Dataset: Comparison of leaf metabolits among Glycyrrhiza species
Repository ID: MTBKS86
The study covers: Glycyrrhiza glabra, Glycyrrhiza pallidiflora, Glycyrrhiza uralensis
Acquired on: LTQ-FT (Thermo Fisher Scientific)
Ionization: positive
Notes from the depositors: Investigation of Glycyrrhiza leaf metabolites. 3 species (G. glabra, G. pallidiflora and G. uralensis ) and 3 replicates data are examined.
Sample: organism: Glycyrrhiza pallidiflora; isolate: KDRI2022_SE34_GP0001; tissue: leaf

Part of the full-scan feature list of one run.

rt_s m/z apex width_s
2924 323.164 1.2e5 16
2929 308.001 1.3e5 19
2932 829.492 1.1e5 15
2934 829.509 4.1e5 12
2934 829.463 1.1e5 12
2940 395.221 2.0e5 8
2945 395.222 5.5e5 13
2945 747.430 1.1e5 24
2945 395.211 1.1e5 14
2946 339.159 1.8e5 16
2946 377.211 1.3e5 18
2949 843.488 2.9e5 13
2953 376.038 1.9e5 31
2953 991.562 1.2e5 24
2953 308.001 1.1e5 14
2973 827.493 1.3e5 15
3007 308.001 2.5e5 14
3007 309.998 2.2e5 12
3012 609.272 1.5e5 177
3034 810.902 1.1e5 177
3098 810.417 4.9e5 177
3098 810.373 1.3e5 173
3109 610.285 3.9e5 166
3111 609.257 2.0e5 173
3111 810.401 1.4e5 177
3143 811.420 1.9e5 172
3145 810.875 1.1e5 173
3169 1101.698 1.2e5 172
3172 609.281 1.6e6 172
3172 810.431 8.4e5 8
3172 610.294 3.8e5 8
3172 1123.717 1.4e5 8
3172 304.643 1.3e5 8
3172 811.938 1.1e5 10
3227 810.416 1.1e5 12
